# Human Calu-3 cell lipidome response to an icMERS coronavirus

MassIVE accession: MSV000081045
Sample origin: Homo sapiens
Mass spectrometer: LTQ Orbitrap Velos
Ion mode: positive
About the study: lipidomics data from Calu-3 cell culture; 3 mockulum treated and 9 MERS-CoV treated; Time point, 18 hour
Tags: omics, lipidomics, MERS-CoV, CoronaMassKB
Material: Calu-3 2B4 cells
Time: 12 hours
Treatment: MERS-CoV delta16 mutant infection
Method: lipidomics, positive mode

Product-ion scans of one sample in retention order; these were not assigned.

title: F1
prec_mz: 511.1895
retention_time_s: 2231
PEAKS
511.1900/100
455.1277/33
454.1248/21
223.0515/19
224.0548/16
225.0569/7
280.1171/7
279.1136/5
281.1197/5
399.0659/3

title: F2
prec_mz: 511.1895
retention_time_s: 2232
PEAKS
455.1501/100
454.1714/66
453.2253/10
223.0103/9
224.0245/9
280.0976/6
279.0982/6
281.0739/4
225.0129/3
398.0845/3

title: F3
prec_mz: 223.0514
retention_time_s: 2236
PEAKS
205.0080/100
159.0233/41
141.0574/10
207.0426/10
183.0427/9
143.1276/9
157.0910/7
163.0743/7
195.0482/5
153.0532/5

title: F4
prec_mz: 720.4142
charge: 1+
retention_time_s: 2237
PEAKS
621.3214/100
364.2078/22
357.1824/13
702.4376/10
184.0541/9
579.5322/5
703.6125/5
660.3217/4

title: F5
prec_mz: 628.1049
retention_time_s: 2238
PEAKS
611.5378/100
341.3557/85
609.6406/50
569.4367/36
555.5841/30
610.5242/30
593.4767/27
475.5392/23
343.2857/22
584.1382/22

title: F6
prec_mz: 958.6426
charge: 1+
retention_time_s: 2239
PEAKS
621.3079/100
509.1861/92
453.1191/29
279.1125/22
271.2058/17
223.0517/15
335.1776/13
565.2433/13
433.1536/11
595.7540/7

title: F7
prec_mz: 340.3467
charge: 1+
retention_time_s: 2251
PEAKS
323.3323/100
305.3275/44
242.2572/3

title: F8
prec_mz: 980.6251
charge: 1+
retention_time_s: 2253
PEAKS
643.3979/100
909.1778/44
837.6117/26
834.6380/25
826.6996/24
963.6112/24
593.6359/23
653.2994/20
827.5235/20
896.3262/19

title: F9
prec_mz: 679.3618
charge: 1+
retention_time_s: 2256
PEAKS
662.5957/100
661.5486/55
619.3875/46
621.3237/46
597.4169/31
660.8949/20
563.4852/20
634.6714/19
574.6014/16
616.4934/16

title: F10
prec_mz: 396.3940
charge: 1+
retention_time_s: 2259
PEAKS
396.3971/100
378.4042/76
379.4067/27
284.3074/25
223.0490/22
361.3200/10
365.4237/9
112.1258/7
311.3390/7
360.3396/6

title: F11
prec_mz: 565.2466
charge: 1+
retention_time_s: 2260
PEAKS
509.2385/100
547.5842/17
335.1932/16
271.1926/13
279.1141/5
241.1861/5
453.2324/4
215.1862/3

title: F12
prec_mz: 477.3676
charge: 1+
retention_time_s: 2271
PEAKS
102.1272/100
128.9534/100
285.1308/59
406.9817/56
418.7578/56
296.7421/55
95.9615/49
286.7259/48
111.0062/48

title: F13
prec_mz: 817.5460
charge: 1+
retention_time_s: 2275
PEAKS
632.3672/100
576.2756/64
688.3629/22
631.5065/10
219.1201/9
479.2026/6
481.3182/5
459.2705/4

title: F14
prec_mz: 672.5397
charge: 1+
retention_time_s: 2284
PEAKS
560.4290/100
475.4837/52
612.5699/29
613.5341/14
501.5477/10
561.4374/9
363.3539/6
655.5896/5
476.5033/5
617.3737/4

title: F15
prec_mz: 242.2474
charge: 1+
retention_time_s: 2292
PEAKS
225.0848/100
224.1377/76
207.1992/42
169.1072/22
183.1508/21
200.0534/20
183.9742/19
146.8497/15
201.0259/14
141.9722/12

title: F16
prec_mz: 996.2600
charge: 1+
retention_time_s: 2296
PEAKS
622.1791/100
640.2936/38
340.0455/11
978.9862/9
911.3560/4

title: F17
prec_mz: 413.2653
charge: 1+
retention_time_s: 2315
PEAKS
413.2617/100
395.2532/10
301.1275/10
396.2236/3
255.1896/3
329.0134/2
328.1644/2
353.3448/2
339.1664/2
377.4590/1

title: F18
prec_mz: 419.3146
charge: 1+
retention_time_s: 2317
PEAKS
275.1016/100
127.0308/72
293.1883/38
85.0548/22
289.1039/15
261.1010/14
148.9584/12
141.0673/11
71.0294/10
113.0312/7

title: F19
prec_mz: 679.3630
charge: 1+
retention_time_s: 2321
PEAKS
661.5544/100
662.5430/98
621.5554/92
594.1289/57
373.3597/48
605.5690/41
184.0775/30
643.5815/24
595.2982/24
647.7557/24

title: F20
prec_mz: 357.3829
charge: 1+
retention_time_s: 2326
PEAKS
312.3469/100
339.3874/32
301.2532/10
340.3101/10
325.2768/7
298.1980/7
348.7607/7
313.2253/6
269.2044/5
287.2926/5

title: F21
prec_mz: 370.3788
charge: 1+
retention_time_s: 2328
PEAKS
352.3568/100
195.0356/54
116.9675/8
300.3246/6
128.9530/5
342.3721/4
156.1370/4
310.9976/3

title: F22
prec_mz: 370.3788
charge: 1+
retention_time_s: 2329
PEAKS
352.3777/100
353.3802/13
355.1313/5
329.0163/3

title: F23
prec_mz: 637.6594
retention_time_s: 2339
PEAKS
581.2417/100
525.1798/27
393.0849/6
582.2434/5

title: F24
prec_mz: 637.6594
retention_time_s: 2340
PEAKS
581.2843/100
326.3176/21
582.2889/20
629.2890/4

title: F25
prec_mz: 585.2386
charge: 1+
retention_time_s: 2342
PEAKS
568.1772/100
211.1067/26
339.9955/14
566.7742/5

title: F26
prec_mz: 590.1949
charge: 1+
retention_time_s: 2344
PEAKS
573.4651/100
572.5280/41
571.6277/34
532.5884/20
449.5044/14
505.2191/12
551.1071/12
531.2000/11
529.6386/11
554.5696/11

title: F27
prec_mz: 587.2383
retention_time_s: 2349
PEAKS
570.2422/100
569.3192/21
211.1730/13
342.0402/9
341.1914/6
212.2314/5
340.1415/4
526.8178/3

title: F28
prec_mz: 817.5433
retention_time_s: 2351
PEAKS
688.5227/100
744.5128/39
632.5688/39
507.3784/39
479.3026/31
800.7227/25
431.3314/15
732.3920/15
799.6462/13
576.3757/13

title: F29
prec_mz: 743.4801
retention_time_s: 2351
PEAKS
459.2468/100
405.2001/98
431.2156/71
433.2311/65
285.2419/61
120.9658/55
339.2885/55
313.2726/43
311.2577/34
184.0732/12

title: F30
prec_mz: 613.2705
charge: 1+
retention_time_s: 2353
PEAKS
595.5358/100
596.3696/90
358.0598/64
468.7324/52
591.3809/50
528.0222/50
604.7795/47
553.4859/42
356.1222/36
575.2451/34

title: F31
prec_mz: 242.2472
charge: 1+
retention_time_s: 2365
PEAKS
224.1170/100
225.1295/75
182.1249/22
184.0856/16
200.2161/15
225.8562/14
195.9004/11
114.1396/10
201.0511/9
210.2095/9

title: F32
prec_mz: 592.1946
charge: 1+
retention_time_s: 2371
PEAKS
574.5743/100
575.4903/67
534.7005/42
573.5629/35
532.6344/30
504.6830/27
531.7457/19
507.3505/18
266.2477/17
557.5687/13

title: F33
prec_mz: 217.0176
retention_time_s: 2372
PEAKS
155.0686/100
199.1314/80
173.0040/72
157.0076/64
129.9598/14
158.0920/12
215.1070/9
161.1165/8
111.0256/8
175.0021/7

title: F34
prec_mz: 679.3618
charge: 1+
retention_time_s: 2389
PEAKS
661.5692/100
662.5428/87
621.4061/63
619.4255/38
623.4875/28
669.8903/28
634.9907/24
567.2475/23
482.2964/21
521.4756/21

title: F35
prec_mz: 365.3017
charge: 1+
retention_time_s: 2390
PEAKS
347.2964/100
348.4083/38
329.3966/26
193.2273/10
306.1596/9
320.0927/7
281.2252/7
289.2508/7
330.3778/6
321.0912/6

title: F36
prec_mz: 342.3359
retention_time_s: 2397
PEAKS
342.3408/100
325.2661/22
324.3700/11
296.3338/3
326.0134/2
86.0800/2
282.2122/2
298.3313/2
280.2833/2
307.3383/1

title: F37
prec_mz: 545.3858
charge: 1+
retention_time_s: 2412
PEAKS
527.4743/100
528.3992/37
487.2464/30
485.4020/25
489.2872/22
499.8403/20
419.4814/16
500.5290/15
316.9760/15
463.8043/13

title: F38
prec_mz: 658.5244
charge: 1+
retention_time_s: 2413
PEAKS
546.4208/100
475.3971/44
630.5011/8
138.0430/4

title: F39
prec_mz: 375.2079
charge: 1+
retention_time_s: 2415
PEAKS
319.1451/100
263.0828/60
375.2074/57

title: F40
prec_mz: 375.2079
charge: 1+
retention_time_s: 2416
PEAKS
319.1387/100
320.1347/14
357.2828/11
263.0422/4

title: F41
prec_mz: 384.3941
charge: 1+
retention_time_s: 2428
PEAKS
323.3536/100
366.4504/45
310.2869/22
311.3417/8
211.2237/7
171.1664/6
338.4011/6
325.3430/6
299.1209/6
128.9306/5

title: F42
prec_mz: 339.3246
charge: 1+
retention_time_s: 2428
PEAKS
339.3226/100
95.0851/97
109.1008/70
285.2783/60
97.1007/57
267.2676/56
123.1165/44
111.1165/34
137.1321/25
249.2573/15

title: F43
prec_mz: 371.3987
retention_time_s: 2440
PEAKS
195.0357/100
116.9677/25
268.9503/9
310.9971/5
196.0398/5
128.9538/4
129.0552/4
111.0437/3
329.0057/3

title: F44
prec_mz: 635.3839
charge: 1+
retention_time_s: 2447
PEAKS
579.3776/100
457.2877/31
513.3069/11
523.3132/4

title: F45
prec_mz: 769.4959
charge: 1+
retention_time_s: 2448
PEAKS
459.2244/100
431.1832/97
751.5158/12
311.1723/6
339.3273/5
333.1679/3

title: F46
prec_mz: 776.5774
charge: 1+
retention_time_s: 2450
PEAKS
758.5980/100
183.9403/91
591.5709/11
577.7057/7

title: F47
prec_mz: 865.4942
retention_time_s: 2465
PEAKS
865.4938/100
509.2027/18
527.2132/15
463.2186/12
481.2286/12
124.9371/2
176.9920/2
537.2529/1
373.2111/1
583.2407/1

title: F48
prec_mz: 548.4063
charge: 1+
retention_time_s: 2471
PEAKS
530.4337/100
394.4114/35
531.4178/12
503.3158/5
505.4441/4
376.4059/4

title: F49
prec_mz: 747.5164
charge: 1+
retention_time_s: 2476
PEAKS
364.2695/100
607.5818/77
385.3172/63
390.3333/63
730.6003/55
359.2915/25
184.0942/14
365.4180/6
731.6993/5
267.1964/5

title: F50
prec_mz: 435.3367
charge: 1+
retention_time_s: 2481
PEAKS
417.3894/100
377.4000/42
127.0652/38
128.0897/36
418.4588/36
141.1525/35
142.0618/35
322.9229/33
277.2301/32
291.1425/32

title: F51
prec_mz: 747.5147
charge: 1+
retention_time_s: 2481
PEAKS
184.0731/100
185.0757/12
384.2596/9
364.2616/6
490.3825/5
465.2323/4
475.1620/4
451.4400/4
142.0736/4
181.1031/4

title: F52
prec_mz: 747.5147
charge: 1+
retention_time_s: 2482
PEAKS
364.2897/100
729.5428/80
384.3104/73
365.3585/67
606.5046/46
184.0572/44
383.2888/35
339.2850/27
704.5464/25
730.5636/22

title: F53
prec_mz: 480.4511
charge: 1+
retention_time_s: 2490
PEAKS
435.3572/100
463.4608/83
462.4879/77
434.4782/34
420.4422/11
472.9528/7
418.4648/6
285.1465/5
444.5016/5
445.4449/5

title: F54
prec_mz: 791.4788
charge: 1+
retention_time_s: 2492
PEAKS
791.4783/100
481.2289/29
453.1983/29
463.2187/26
435.1873/25
184.0730/19
124.9371/11
142.9479/7
176.9919/6
198.9737/4

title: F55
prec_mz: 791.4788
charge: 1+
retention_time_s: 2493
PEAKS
435.2629/100
463.2774/95
606.6741/82
464.3380/26
436.3146/19
650.6046/15
773.7289/14
481.3808/14
184.1162/10
453.4469/9

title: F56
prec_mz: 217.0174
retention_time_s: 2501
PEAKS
199.1213/100
173.1218/77
155.0266/70
157.0690/56
175.1582/10
157.9238/9
114.0349/7
133.1057/6
110.9973/6
130.0223/5

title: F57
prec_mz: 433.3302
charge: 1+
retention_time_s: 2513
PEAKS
289.1166/100
275.1347/80
141.0560/77
127.0244/69
85.0693/39
307.1846/28
293.1404/27
99.0205/16
148.9615/6
274.1485/4

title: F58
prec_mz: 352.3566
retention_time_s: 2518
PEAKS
335.3500/100
352.3607/86
317.3097/41
334.3190/6
254.2758/6
240.2387/6
268.2797/5
226.1949/5
282.3217/5
296.3420/4

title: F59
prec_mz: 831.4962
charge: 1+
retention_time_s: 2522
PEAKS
282.9863/100
571.5165/30
549.5777/30
772.5783/7
589.6085/6
265.0225/3

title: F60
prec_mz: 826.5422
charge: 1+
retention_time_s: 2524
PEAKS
808.6573/100
627.6885/91
725.5605/34
790.6254/29
792.7593/28
767.7777/27
741.8027/25
183.9536/20
442.2289/17
544.1230/14

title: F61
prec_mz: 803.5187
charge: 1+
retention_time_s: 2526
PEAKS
339.2881/100
184.0729/97
311.2358/19
385.2757/14
185.0760/10
155.0099/10
293.2255/9
95.0857/7
344.6677/6
252.0435/6

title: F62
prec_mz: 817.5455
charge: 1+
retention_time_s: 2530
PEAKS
184.0727/100
505.2256/18
185.0759/13
265.3344/12
486.9059/11
270.1393/11
596.6474/11
319.9824/11
517.4405/10
782.0970/10

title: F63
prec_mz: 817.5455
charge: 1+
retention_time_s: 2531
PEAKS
799.7010/100
632.6446/62
772.6387/53
505.2837/42
433.3416/35
800.7084/31
576.3407/28
184.0582/27
719.5942/27
461.2525/23

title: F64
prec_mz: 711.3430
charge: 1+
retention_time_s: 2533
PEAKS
694.3348/100
693.7160/10
626.3421/6
692.8116/5
651.6102/5
575.6401/4

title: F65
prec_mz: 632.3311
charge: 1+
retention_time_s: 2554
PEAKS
576.4477/100
614.5987/72
615.6164/61
574.5482/59
562.2480/53
163.1443/34
613.7065/29
572.6442/28
519.4805/24
601.7448/24

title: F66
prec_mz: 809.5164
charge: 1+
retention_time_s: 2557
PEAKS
184.0729/100
167.9796/14
185.0763/13
194.0191/6
133.8734/6
497.3525/6
198.2194/5
638.5102/5
632.6737/5
624.5003/5

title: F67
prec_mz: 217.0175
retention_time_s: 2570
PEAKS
155.0696/100
199.1349/82
173.0690/65
157.0461/47
189.0998/15
175.1531/7
115.0453/7
200.0607/5
147.0042/5
174.0239/5

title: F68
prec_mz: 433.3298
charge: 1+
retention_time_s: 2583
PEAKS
275.1179/100
289.1422/87
141.0477/69
127.0557/57
85.0563/29
307.1795/26
293.1727/20
148.9582/16
99.0466/15
320.9784/4

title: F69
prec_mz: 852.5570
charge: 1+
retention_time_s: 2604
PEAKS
287.0357/100
834.7126/49
653.7421/13
765.6028/13
767.7640/9
793.6187/9
667.6426/7
817.7922/7
826.7024/6
712.5843/6

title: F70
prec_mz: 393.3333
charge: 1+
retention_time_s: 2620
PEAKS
393.3317/100
375.2878/54
376.2089/17
295.1227/6
347.4276/6
281.1962/5
109.0436/5
267.2668/5
122.9779/4
309.3198/4

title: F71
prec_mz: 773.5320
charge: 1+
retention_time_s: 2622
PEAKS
390.3081/100
714.6609/92
391.4592/88
339.3243/69
755.6213/66
715.6024/57
337.3302/52
601.6098/52
384.4011/50
756.7521/39

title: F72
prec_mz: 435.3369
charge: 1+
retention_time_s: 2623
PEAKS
417.3864/100
291.2570/48
277.1076/42
276.1441/28
322.9185/27
290.2305/27
141.0585/26
127.1089/21
289.3150/20
85.0962/19

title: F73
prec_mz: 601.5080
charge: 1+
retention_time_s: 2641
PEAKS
314.2687/100
315.2693/58
313.2641/58
270.1682/8
269.2408/5
583.5121/5
203.0541/4
204.2091/4
271.2216/3

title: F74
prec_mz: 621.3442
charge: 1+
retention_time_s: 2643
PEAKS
415.1796/100
565.2467/89
509.2569/24
337.2377/15
416.2577/15
238.9916/15
224.9859/14
229.0803/10
603.5485/10
335.1270/8

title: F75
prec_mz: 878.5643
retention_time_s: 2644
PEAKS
286.9960/100
860.7194/16
818.6204/8
861.5398/8
819.6333/8
623.4186/7
599.8360/6
747.2722/5
798.5771/4
615.5402/4

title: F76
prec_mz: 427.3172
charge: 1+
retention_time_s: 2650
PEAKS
269.1984/100
409.4954/51
371.3276/32
315.2999/30
287.3164/23
129.0305/17
410.3904/14
185.2111/14
217.1545/10
367.2597/9

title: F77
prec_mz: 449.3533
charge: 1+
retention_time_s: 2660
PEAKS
309.1776/100
308.1834/81
431.3936/80
140.9993/70
142.0435/61
290.1839/57
291.1713/45
307.1404/24
289.0859/17
391.2837/16

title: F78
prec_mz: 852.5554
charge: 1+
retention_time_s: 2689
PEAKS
834.7533/100
184.0757/84
810.2584/69
765.6144/59
793.6920/30
653.7189/26
667.8924/21
711.7500/18
492.5889/16
524.4100/16

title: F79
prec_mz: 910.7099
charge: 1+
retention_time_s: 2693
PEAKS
650.6522/100
649.7020/38
284.9980/26
648.6797/24
283.0851/16
791.6259/11
893.6723/9
627.4359/8
901.1946/7
284.0620/7

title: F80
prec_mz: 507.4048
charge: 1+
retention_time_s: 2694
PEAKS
430.3625/100
213.0327/85
488.4506/82
147.1166/79
489.4702/78
261.3256/73
164.9895/73
189.1847/67
171.0335/66

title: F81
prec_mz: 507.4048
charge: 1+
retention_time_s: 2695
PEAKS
489.4236/100
448.3863/15
490.6683/13
447.3703/13
435.1591/8
499.0413/7
225.0883/7
387.4010/6
449.7332/6
491.5364/6

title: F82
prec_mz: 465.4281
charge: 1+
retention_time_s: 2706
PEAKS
393.3872/100
375.3844/38
411.3742/21
447.4333/7
295.2408/3
267.1690/3

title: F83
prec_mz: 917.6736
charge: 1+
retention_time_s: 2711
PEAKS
470.4102/100
469.4160/62
471.4074/59

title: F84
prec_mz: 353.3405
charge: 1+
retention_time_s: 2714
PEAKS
299.3012/100
279.2798/9
281.2746/9
261.2280/7
335.2747/4
297.3649/3

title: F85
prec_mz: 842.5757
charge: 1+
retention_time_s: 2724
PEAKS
680.6808/100
518.5705/86
824.7327/55
500.5475/48
806.6556/34
783.6928/26
700.6359/24
487.3433/21
184.0145/20
463.3619/19

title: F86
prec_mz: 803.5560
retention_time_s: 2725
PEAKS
219.1367/100
220.1464/83
786.3586/64
221.1100/19
730.5150/10
729.6659/6
203.0700/6
784.9835/5
204.1035/4

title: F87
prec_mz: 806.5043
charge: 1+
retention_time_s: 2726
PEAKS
806.4991/100
588.3661/50
370.1526/25
241.0744/4
589.3903/2

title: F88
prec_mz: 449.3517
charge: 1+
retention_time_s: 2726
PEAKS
149.0229/100
150.0262/73
151.0280/22
123.1158/6
439.1541/5
152.0312/4
180.8169/4

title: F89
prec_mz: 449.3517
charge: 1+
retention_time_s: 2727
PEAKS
140.9856/100
291.1020/92
290.1182/80
142.0176/79
309.1733/52
308.1605/44
85.0595/34
99.0357/30
289.0737/28
143.0565/21

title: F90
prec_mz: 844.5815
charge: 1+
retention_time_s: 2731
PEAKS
672.6149/100
659.7756/68
785.5900/62
826.6490/27
488.3690/24
487.3148/23
505.2878/22
758.5147/19
264.2683/19
644.4362/18

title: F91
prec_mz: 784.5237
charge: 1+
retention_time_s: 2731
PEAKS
184.0730/100
219.1740/72
220.1773/31
313.2732/22
203.1429/19
599.5022/16
260.1631/11
437.3366/10
347.1808/9
346.1743/8

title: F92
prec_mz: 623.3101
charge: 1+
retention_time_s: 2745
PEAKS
606.1389/100
267.1749/50
321.9791/27
604.5163/7
567.4802/5

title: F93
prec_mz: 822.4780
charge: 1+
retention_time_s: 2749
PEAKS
623.5686/100
604.4373/92
483.3188/79
484.3777/70
460.3033/60
804.7692/48
459.2830/40
763.6326/36
766.6019/19
734.5816/14

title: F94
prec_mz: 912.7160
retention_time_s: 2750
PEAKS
652.6662/100
632.4433/29
827.5923/21
792.6744/13
894.7477/13
836.4381/12
650.3220/12
895.9328/12
370.3770/10
724.6024/10

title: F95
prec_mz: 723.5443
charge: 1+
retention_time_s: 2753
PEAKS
540.4736/100
664.4656/37
146.9815/11
723.5403/4

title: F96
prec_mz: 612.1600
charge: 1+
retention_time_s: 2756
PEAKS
311.2935/100
281.0512/24
355.0693/15
299.0620/12
225.0416/12
135.0803/12
223.0630/10
221.0846/6
149.0448/6
550.2147/5

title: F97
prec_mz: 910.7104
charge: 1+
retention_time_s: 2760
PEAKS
651.8312/100
650.6975/77
852.3989/73
791.6337/56
473.7711/47
891.9080/36
648.6896/36
826.6462/32
837.4902/31
892.8340/30

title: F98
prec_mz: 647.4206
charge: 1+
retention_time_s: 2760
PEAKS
591.3587/100
535.2966/71
647.4215/65
479.2340/11

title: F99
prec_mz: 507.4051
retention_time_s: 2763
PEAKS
489.4375/100
490.4332/21
461.4962/10
447.4908/7
409.2742/7
252.9327/7
465.5587/6
448.5125/6
225.0762/5
477.3241/4

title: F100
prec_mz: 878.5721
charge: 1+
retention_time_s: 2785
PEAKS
793.4943/100
184.0730/17
791.4578/14
